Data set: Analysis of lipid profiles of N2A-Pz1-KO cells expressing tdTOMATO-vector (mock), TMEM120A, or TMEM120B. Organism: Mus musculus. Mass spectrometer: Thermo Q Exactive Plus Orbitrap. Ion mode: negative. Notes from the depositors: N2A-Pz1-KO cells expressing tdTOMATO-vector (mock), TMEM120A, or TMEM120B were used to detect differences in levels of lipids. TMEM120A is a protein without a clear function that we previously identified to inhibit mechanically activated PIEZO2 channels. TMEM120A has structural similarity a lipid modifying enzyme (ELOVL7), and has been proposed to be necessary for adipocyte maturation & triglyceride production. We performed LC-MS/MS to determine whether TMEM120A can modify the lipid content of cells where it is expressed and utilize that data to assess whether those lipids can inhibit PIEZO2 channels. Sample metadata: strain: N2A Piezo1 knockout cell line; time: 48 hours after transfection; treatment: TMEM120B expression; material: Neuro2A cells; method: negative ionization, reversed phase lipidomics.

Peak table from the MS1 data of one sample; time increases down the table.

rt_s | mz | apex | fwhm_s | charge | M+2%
775 | 374.316 | 2.0e5 | 9 | - | -
775 | 372.316 | 2.0e5 | 10 | - | -
775 | 824.567 | 8.9e4 | 16 | - | -
775 | 457.426 | 5.7e4 | 7 | - | -
775 | 298.156 | 5.5e4 | 16 | - | -
775 | 661.464 | 5.4e4 | 11 | - | -
775 | 279.163 | 4.7e4 | 27 | - | -
776 | 416.324 | 2.5e5 | 10 | - | -
776 | 943.513 | 6.2e4 | 11 | - | -
776 | 267.144 | 5.6e4 | 46 | - | -
776 | 826.571 | 4.1e4 | 9 | - | -
776 | 407.283 | 1.4e5 | 10 | - | -
776 | 845.558 | 1.2e5 | 12 | - | -
776 | 375.309 | 1.1e5 | 9 | - | -
776 | 433.332 | 7.9e4 | 10 | - | -
776 | 421.299 | 7.5e4 | 11 | - | -
776 | 457.082 | 4.6e4 | 3 | - | -
776 | 596.570 | 4.4e4 | 2 | - | -
777 | 499.400 | 2.2e5 | 12 | - | -
777 | 415.326 | 5.6e4 | 8 | - | -
777 | 472.445 | 4.7e4 | 10 | - | -
777 | 371.316 | 1.1e5 | 8 | - | -
777 | 852.565 | 6.8e4 | 18 | - | -
777 | 595.567 | 6.7e4 | 8 | - | -
777 | 551.540 | 5.1e4 | 8 | - | -
777 | 935.568 | 4.5e4 | 6 | - | -
777 | 952.556 | 4.2e4 | 5 | - | -
778 | 797.536 | 2.7e5 | 11 | 1 | -
778 | 1135.712 | 1.4e5 | 8 | 1 | -
778 | 627.568 | 9.5e4 | 12 | 1 | -
778 | 479.323 | 8.7e4 | 9 | - | -
778 | 734.478 | 8.1e4 | 6 | - | -
778 | 631.471 | 6.6e4 | 16 | - | -
778 | 227.165 | 5.1e4 | 5 | - | -
778 | 347.272 | 4.9e4 | 9 | - | -
778 | 289.034 | 4.7e4 | 5 | - | -
778 | 387.026 | 4.6e4 | 5 | - | -
778 | 757.541 | 4.6e4 | 6 | - | -
778 | 412.285 | 4.3e4 | 9 | - | -
778 | 790.553 | 2.7e5 | 12 | 1 | -
778 | 722.535 | 2.0e5 | 11 | - | -
778 | 354.346 | 1.8e5 | 15 | - | -
778 | 857.556 | 1.8e5 | 6 | 1 | -
778 | 883.571 | 8.4e4 | 9 | - | -
778 | 500.403 | 6.8e4 | 10 | - | -
778 | 794.536 | 6.6e4 | 10 | - | -
778 | 848.606 | 5.6e4 | 10 | - | -
778 | 860.611 | 5.3e4 | 23 | - | -
778 | 470.370 | 5.0e4 | 10 | - | -
778 | 939.519 | 4.8e4 | 9 | - | -
778 | 813.567 | 4.4e4 | 4 | - | -
778 | 621.402 | 4.3e4 | 4 | - | -
778 | 565.463 | 4.3e4 | 5 | - | -
779 | 920.633 | 2.6e5 | 8 | 1 | -
779 | 832.513 | 2.1e5 | 11 | - | -
779 | 692.452 | 2.0e5 | 11 | 1 | -
779 | 824.546 | 1.8e5 | 13 | - | -
779 | 475.301 | 8.3e4 | 9 | - | -
779 | 890.516 | 7.8e4 | 9 | 1 | -
779 | 482.254 | 6.9e4 | 13 | - | -
779 | 791.521 | 5.5e4 | 6 | - | -
779 | 389.269 | 4.6e4 | 35 | - | -
779 | 928.594 | 4.5e4 | 4 | - | -
779 | 747.942 | 9.4e4 | 13 | 2 | -
779 | 729.470 | 6.4e4 | 10 | - | -
779 | 1120.721 | 6.0e4 | 5 | - | -
780 | 899.567 | 1.8e5 | 14 | - | -
780 | 839.563 | 1.7e5 | 4 | - | -
780 | 948.583 | 1.6e5 | 11 | 1 | -
780 | 736.478 | 1.5e5 | 11 | 1 | -
780 | 993.572 | 1.4e5 | 11 | 1 | -
780 | 471.442 | 1.1e5 | 15 | - | -
780 | 697.482 | 6.3e4 | 13 | - | -
780 | 770.536 | 6.1e4 | 15 | - | -
780 | 786.648 | 5.1e4 | 10 | - | -
780 | 1119.717 | 5.0e4 | 9 | - | -
780 | 707.524 | 2.2e5 | 11 | 1 | -
780 | 687.481 | 1.0e5 | 10 | - | -
780 | 373.319 | 7.4e4 | 5 | - | -
780 | 472.386 | 6.7e4 | 13 | - | -
780 | 903.560 | 4.9e4 | 10 | - | -
781 | 473.383 | 2.1e5 | 14 | 1 | -
781 | 870.551 | 2.0e5 | 10 | - | -
781 | 710.477 | 1.7e5 | 6 | - | -
781 | 429.376 | 1.7e5 | 9 | - | -
781 | 868.586 | 1.5e5 | 15 | - | -
781 | 825.549 | 1.1e5 | 9 | - | -
781 | 723.538 | 8.8e4 | 11 | - | -
781 | 748.945 | 7.1e4 | 6 | - | -
781 | 940.533 | 7.1e4 | 6 | - | -
781 | 444.339 | 6.6e4 | 10 | - | -
781 | 955.557 | 6.4e4 | 6 | - | -
781 | 487.360 | 5.1e4 | 10 | - | -
781 | 884.575 | 4.6e4 | 9 | - | -
781 | 227.129 | 4.6e4 | 3 | - | -
781 | 1137.718 | 4.2e4 | 6 | - | -
781 | 761.536 | 2.7e5 | 4 | - | -
781 | 848.549 | 2.1e5 | 13 | - | -
781 | 579.536 | 2.1e5 | 9 | - | -
781 | 409.311 | 1.7e5 | 9 | - | -
781 | 775.536 | 1.6e5 | 10 | - | -
781 | 900.572 | 1.2e5 | 11 | - | -
781 | 825.568 | 8.6e4 | 18 | - | -
781 | 959.529 | 7.0e4 | 11 | 2 | -
781 | 760.949 | 6.8e4 | 9 | 2 | -
781 | 796.513 | 6.5e4 | 12 | - | -
781 | 467.303 | 5.2e4 | 24 | - | -
782 | 764.560 | 1.6e5 | 2 | 1 | -
782 | 442.339 | 1.4e5 | 9 | - | -
782 | 807.561 | 1.2e5 | 17 | - | -
782 | 846.562 | 6.8e4 | 10 | - | -
782 | 398.332 | 6.2e4 | 7 | - | -
782 | 1013.866 | 5.6e4 | 7 | - | -
783 | 848.577 | 3.0e5 | 12 | 1 | -
783 | 668.656 | 1.2e5 | 10 | 1 | -
783 | 471.367 | 9.6e4 | 8 | - | -
783 | 764.510 | 8.1e4 | 3 | - | -
783 | 755.487 | 7.8e4 | 10 | - | -
783 | 819.542 | 7.4e4 | 4 | - | -
783 | 433.299 | 5.9e4 | 8 | - | -
783 | 470.254 | 5.8e4 | 4 | - | -
783 | 427.360 | 5.8e4 | 8 | - | -
783 | 373.288 | 5.5e4 | 5 | - | -
783 | 771.539 | 5.4e4 | 12 | - | -
783 | 941.539 | 4.5e4 | 4 | - | -
783 | 338.239 | 4.3e4 | 12 | - | -
783 | 399.329 | 3.1e5 | 11 | 1 | -
783 | 687.535 | 1.7e5 | 6 | - | -
783 | 738.541 | 1.4e5 | 8 | - | -
783 | 449.361 | 7.3e4 | 9 | - | -
783 | 528.426 | 7.3e4 | 9 | - | -
783 | 711.481 | 6.1e4 | 8 | - | -
783 | 318.904 | 4.9e4 | 24 | - | -
783 | 206.007 | 4.9e4 | 7 | - | -
783 | 283.228 | 4.8e4 | 20 | - | -
784 | 686.478 | 2.6e5 | 12 | - | -
784 | 443.336 | 2.5e5 | 10 | - | -
784 | 925.590 | 2.1e5 | 6 | - | -
784 | 895.573 | 1.9e5 | 7 | 1 | -
784 | 419.314 | 1.8e5 | 10 | 1 | -
784 | 369.365 | 7.4e4 | 13 | - | -
784 | 905.603 | 5.9e4 | 10 | - | -
784 | 718.467 | 5.8e4 | 17 | - | -
784 | 799.535 | 4.3e4 | 9 | - | -
784 | 806.557 | 2.3e5 | 16 | - | -
784 | 687.546 | 8.5e4 | 8 | - | -
784 | 580.539 | 7.0e4 | 11 | - | -
784 | 410.314 | 5.9e4 | 10 | - | -
784 | 985.835 | 5.5e4 | 11 | 1 | -
784 | 894.601 | 5.4e4 | 18 | - | -
784 | 253.145 | 5.3e4 | 30 | - | -
784 | 267.160 | 4.6e4 | 6 | - | -
785 | 739.534 | 1.2e5 | 6 | - | -
785 | 849.581 | 1.1e5 | 4 | - | -
785 | 762.496 | 6.2e4 | 5 | - | -
785 | 829.570 | 5.7e4 | 10 | - | -
785 | 265.048 | 5.3e4 | 4 | - | -
785 | 868.631 | 5.2e4 | 10 | - | -
785 | 621.402 | 5.0e4 | 8 | - | -
785 | 928.594 | 4.9e4 | 4 | - | -
785 | 261.042 | 4.7e4 | 17 | - | -
785 | 926.593 | 9.9e4 | 6 | - | -
785 | 953.578 | 8.7e4 | 5 | 1 | -
785 | 840.570 | 8.1e4 | 7 | - | -
785 | 409.369 | 7.9e4 | 12 | - | -
785 | 492.889 | 5.0e4 | 22 | - | -
785 | 592.495 | 4.3e4 | 5 | - | -
785 | 232.085 | 4.2e4 | 6 | - | -
786 | 708.447 | 2.4e5 | 12 | - | -
786 | 467.006 | 4.3e4 | 3 | - | -
786 | 550.528 | 7.0e4 | 12 | - | -
786 | 788.977 | 6.7e4 | 40 | - | -
786 | 988.798 | 5.7e4 | 10 | - | -
786 | 717.489 | 5.3e4 | 10 | - | -
787 | 751.535 | 1.5e5 | 10 | 1 | -
787 | 828.567 | 6.0e4 | 8 | - | -
787 | 691.500 | 5.8e4 | 9 | - | -
787 | 651.948 | 4.4e4 | 4 | - | -
787 | 373.288 | 4.2e4 | 4 | - | -
787 | 774.533 | 2.9e5 | 8 | - | -
787 | 768.525 | 1.1e5 | 10 | - | -
787 | 781.502 | 6.5e4 | 12 | - | -
787 | 688.548 | 5.5e4 | 7 | - | -
787 | 835.571 | 5.4e4 | 9 | - | -
787 | 908.565 | 5.2e4 | 7 | - | -
787 | 1007.590 | 4.8e4 | 5 | - | -
788 | 688.538 | 1.1e5 | 7 | - | -
788 | 709.450 | 1.1e5 | 10 | - | -
788 | 453.395 | 5.2e4 | 17 | - | -
788 | 1027.574 | 5.0e4 | 8 | - | -
788 | 920.565 | 4.2e4 | 12 | - | -
788 | 740.501 | 2.9e5 | 8 | 1 | 32
788 | 748.552 | 2.1e5 | 12 | - | -
788 | 915.593 | 1.5e5 | 7 | - | -
788 | 906.607 | 1.4e5 | 10 | 1 | -
788 | 760.496 | 8.4e4 | 10 | - | -
788 | 1051.572 | 7.9e4 | 13 | - | -
788 | 655.421 | 6.5e4 | 15 | - | -
788 | 610.505 | 4.7e4 | 8 | - | -
789 | 928.552 | 1.6e5 | 6 | 1 | -
789 | 1191.773 | 1.2e5 | 9 | 1 | 55
789 | 411.348 | 9.5e4 | 26 | - | -
789 | 801.550 | 8.2e4 | 8 | - | -
789 | 969.613 | 7.1e4 | 11 | - | -
789 | 690.508 | 6.8e4 | 6 | - | -
789 | 743.503 | 6.0e4 | 7 | - | -
789 | 691.440 | 5.9e4 | 11 | - | -
789 | 228.205 | 5.3e4 | 8 | - | -
789 | 267.160 | 5.1e4 | 4 | - | -
789 | 878.579 | 4.5e4 | 10 | - | -
789 | 897.589 | 2.2e5 | 11 | - | -
789 | 549.524 | 1.8e5 | 10 | - | -
789 | 878.659 | 1.3e5 | 8 | - | -
789 | 848.555 | 1.3e5 | 7 | - | -
789 | 384.356 | 7.5e4 | 19 | - | -
789 | 934.299 | 6.4e4 | 8 | - | -
789 | 832.325 | 5.5e4 | 10 | - | -
789 | 659.513 | 5.0e4 | 4 | - | -
789 | 416.022 | 4.1e4 | 8 | - | -
790 | 622.373 | 5.1e4 | 13 | - | -
790 | 487.398 | 4.7e4 | 6 | - | -
790 | 734.462 | 9.2e4 | 10 | - | -
790 | 851.568 | 8.1e4 | 9 | - | -
790 | 937.583 | 7.1e4 | 5 | - | -
790 | 970.616 | 5.2e4 | 10 | - | -
790 | 746.347 | 5.1e4 | 7 | - | -
790 | 995.587 | 4.9e4 | 9 | 1 | -
790 | 229.969 | 4.4e4 | 12 | - | -
790 | 832.533 | 4.3e4 | 6 | - | -
791 | 896.576 | 6.1e4 | 4 | - | -
791 | 271.228 | 5.6e4 | 11 | - | -
791 | 425.344 | 5.2e4 | 6 | - | -
791 | 736.550 | 4.6e4 | 8 | - | -
791 | 288.994 | 7.5e4 | 37 | - | -
791 | 690.510 | 6.8e4 | 4 | - | -
791 | 725.504 | 6.6e4 | 8 | - | -
791 | 211.134 | 6.5e4 | 7 | - | -
791 | 734.535 | 6.4e4 | 8 | - | -
792 | 857.556 | 1.3e5 | 7 | - | -
792 | 879.663 | 6.5e4 | 9 | - | -
792 | 797.555 | 5.1e4 | 15 | - | -
792 | 772.552 | 2.3e5 | 15 | 1 | -
792 | 827.582 | 1.0e5 | 15 | - | -
792 | 257.240 | 8.0e4 | 21 | - | -
792 | 606.377 | 7.3e4 | 9 | - | -
792 | 288.998 | 5.3e4 | 34 | - | -
792 | 267.144 | 5.2e4 | 11 | - | -
792 | 241.181 | 4.4e4 | 12 | - | -
793 | 724.502 | 2.6e5 | 13 | - | -
793 | 694.504 | 2.2e5 | 10 | 1 | -
793 | 364.330 | 2.1e5 | 10 | - | -
793 | 722.535 | 1.5e5 | 7 | 1 | -
793 | 795.649 | 7.8e4 | 12 | - | -
793 | 299.223 | 7.0e4 | 17 | - | -
793 | 742.336 | 4.2e4 | 8 | - | -
793 | 827.613 | 4.1e4 | 9 | - | -
793 | 571.469 | 3.4e5 | 14 | 1 | -
793 | 901.583 | 2.6e5 | 13 | - | -
793 | 383.353 | 2.4e5 | 20 | - | -
793 | 662.476 | 1.4e5 | 12 | - | -
793 | 634.490 | 9.1e4 | 9 | - | -
793 | 849.526 | 5.5e4 | 13 | - | -
793 | 267.233 | 5.0e4 | 8 | - | -
793 | 794.593 | 4.9e4 | 13 | - | -
793 | 974.599 | 4.5e4 | 17 | - | -
793 | 277.144 | 4.5e4 | 23 | - | -
794 | 767.522 | 3.3e5 | 19 | - | -
794 | 515.389 | 1.9e5 | 17 | - | -
794 | 690.436 | 1.3e5 | 10 | - | -
794 | 860.546 | 1.1e5 | 14 | - | -
794 | 892.532 | 1.0e5 | 10 | - | -
794 | 750.540 | 9.8e4 | 3 | - | -
794 | 733.539 | 9.2e4 | 12 | - | -
794 | 461.333 | 5.6e4 | 13 | - | -
794 | 648.388 | 4.7e4 | 17 | - | -
794 | 470.421 | 4.6e4 | 5 | - | -
794 | 643.563 | 4.1e4 | 4 | - | -
794 | 473.282 | 7.9e4 | 7 | - | -
794 | 720.519 | 7.3e4 | 20 | - | -
795 | 902.587 | 1.5e5 | 10 | - | -
795 | 412.286 | 1.0e5 | 10 | - | -
795 | 546.447 | 7.1e4 | 10 | - | -
795 | 678.473 | 6.5e4 | 17 | - | -
795 | 750.454 | 6.4e4 | 9 | - | -
795 | 722.499 | 6.2e4 | 8 | - | -
795 | 630.510 | 6.0e4 | 5 | - | -
795 | 651.948 | 5.0e4 | 6 | - | -
795 | 745.503 | 4.7e4 | 5 | - | -
795 | 467.410 | 4.3e4 | 5 | - | -
795 | 460.330 | 2.7e5 | 14 | - | -
795 | 425.363 | 2.2e5 | 12 | 1 | -
795 | 633.486 | 1.9e5 | 12 | - | -
795 | 794.541 | 1.8e5 | 14 | - | -
795 | 544.450 | 1.6e5 | 7 | - | -
795 | 257.240 | 1.0e5 | 7 | - | -
795 | 663.480 | 7.5e4 | 13 | - | -
795 | 934.581 | 7.5e4 | 16 | - | -
795 | 1116.228 | 7.3e4 | 8 | - | -
795 | 233.045 | 5.4e4 | 5 | - | -
795 | 716.498 | 5.2e4 | 8 | - | -
795 | 1015.817 | 5.1e4 | 11 | - | -
795 | 315.229 | 4.9e4 | 23 | - | -
795 | 592.434 | 4.5e4 | 6 | - | -
795 | 289.031 | 4.1e4 | 17 | - | -
796 | 382.377 | 1.9e5 | 12 | - | -
796 | 858.558 | 7.3e4 | 5 | 1 | -
797 | 763.600 | 2.0e5 | 11 | - | -
797 | 717.516 | 9.7e4 | 5 | - | -
797 | 759.557 | 7.6e4 | 9 | - | -
797 | 786.512 | 5.6e4 | 14 | - | -
797 | 824.578 | 4.4e4 | 6 | - | -
797 | 794.574 | 1.5e5 | 11 | - | -
797 | 1114.723 | 1.3e5 | 5 | 2 | -
797 | 858.553 | 7.8e4 | 15 | - | -
797 | 795.542 | 6.6e4 | 9 | - | -
797 | 749.516 | 5.9e4 | 12 | - | -
797 | 467.447 | 5.6e4 | 12 | - | -
798 | 972.591 | 1.7e5 | 12 | - | -
798 | 804.569 | 8.2e4 | 14 | - | -
798 | 316.907 | 4.6e4 | 6 | - | -
798 | 789.851 | 4.1e4 | 12 | - | -
798 | 954.570 | 1.9e5 | 13 | 1 | -
798 | 1014.813 | 8.1e4 | 8 | - | -
798 | 303.233 | 4.5e4 | 5 | - | -
799 | 775.599 | 2.3e5 | 13 | - | -
799 | 768.514 | 1.4e5 | 11 | - | -
799 | 575.410 | 9.9e4 | 16 | 1 | -
799 | 935.585 | 5.3e4 | 9 | - | -
799 | 971.588 | 3.0e5 | 12 | - | -
799 | 351.327 | 2.1e5 | 12 | 1 | -
799 | 1115.726 | 9.5e4 | 10 | - | -
799 | 848.523 | 6.9e4 | 10 | - | -
799 | 973.597 | 5.9e4 | 23 | - | -
799 | 271.228 | 4.6e4 | 3 | - | -
800 | 768.231 | 3.4e5 | 13 | - | -
800 | 877.584 | 1.9e5 | 15 | - | -
800 | 716.525 | 1.1e5 | 10 | - | -
800 | 660.505 | 9.7e4 | 16 | - | -
800 | 932.623 | 7.8e4 | 6 | 2 | -
800 | 632.393 | 5.6e4 | 14 | - | -
800 | 298.156 | 5.1e4 | 11 | - | -
800 | 687.498 | 4.5e4 | 7 | - | -
800 | 239.095 | 4.4e4 | 6 | - | -
800 | 712.493 | 2.1e5 | 16 | 1 | -
800 | 873.589 | 2.1e5 | 16 | - | -
800 | 769.519 | 8.2e4 | 17 | - | -
800 | 483.348 | 6.7e4 | 7 | - | -
800 | 947.585 | 5.6e4 | 5 | - | -
801 | 1127.730 | 1.5e5 | 11 | 1 | -
801 | 875.542 | 6.5e4 | 12 | - | -
801 | 651.443 | 5.5e4 | 7 | - | -
801 | 934.298 | 5.4e4 | 9 | - | -
801 | 776.264 | 6.4e4 | 3 | 3 | -
801 | 874.337 | 5.7e4 | 6 | - | -
801 | 227.165 | 5.4e4 | 4 | - | -
801 | 255.160 | 4.8e4 | 11 | - | -
802 | 967.556 | 4.6e4 | 4 | - | -
802 | 761.556 | 4.2e4 | 8 | - | -
802 | 1128.232 | 1.7e5 | 9 | 1 | -
802 | 749.556 | 1.1e5 | 15 | - | -
802 | 516.392 | 1.1e5 | 15 | - | -
802 | 694.468 | 9.0e4 | 10 | - | -
802 | 763.462 | 7.5e4 | 14 | - | -
802 | 717.527 | 5.1e4 | 12 | - | -
803 | 852.601 | 2.8e5 | 20 | 1 | -
803 | 922.581 | 1.9e5 | 11 | 1 | -
803 | 284.259 | 7.1e4 | 11 | - | -
803 | 233.045 | 6.9e4 | 6 | - | -
803 | 1141.741 | 5.3e4 | 4 | - | -
803 | 659.502 | 2.2e5 | 15 | - | -
803 | 769.235 | 1.1e5 | 13 | - | -
803 | 1136.725 | 8.3e4 | 17 | 1 | -
803 | 847.346 | 7.1e4 | 9 | - | -
803 | 771.501 | 6.2e4 | 7 | - | -
803 | 534.488 | 6.1e4 | 7 | - | -
804 | 878.594 | 3.1e5 | 16 | 1 | -
804 | 735.555 | 2.1e5 | 15 | - | -
804 | 650.440 | 1.8e5 | 11 | - | -
804 | 980.586 | 1.1e5 | 9 | 1 | -
804 | 580.494 | 5.6e4 | 8 | - | -
804 | 884.566 | 4.8e4 | 5 | - | -
804 | 316.254 | 4.4e4 | 5 | - | -
804 | 819.552 | 2.7e5 | 15 | 1 | -
805 | 833.573 | 1.1e5 | 12 | - | -
805 | 793.288 | 8.5e4 | 12 | - | -
805 | 888.353 | 8.0e4 | 11 | - | -
805 | 854.302 | 6.3e4 | 10 | - | -
805 | 651.948 | 5.4e4 | 3 | - | -
805 | 468.247 | 5.2e4 | 2 | - | -
805 | 232.049 | 5.1e4 | 10 | - | -
805 | 960.598 | 4.5e4 | 5 | - | -
806 | 545.384 | 1.2e5 | 12 | - | -
806 | 770.498 | 1.0e5 | 13 | - | -
806 | 623.481 | 9.7e4 | 8 | - | -
806 | 742.539 | 7.9e4 | 9 | - | -
806 | 213.150 | 7.2e4 | 27 | - | -
806 | 880.599 | 6.8e4 | 17 | - | -
806 | 763.571 | 5.6e4 | 7 | - | -
806 | 713.514 | 4.4e4 | 6 | - | -
806 | 523.020 | 4.2e4 | 9 | - | -
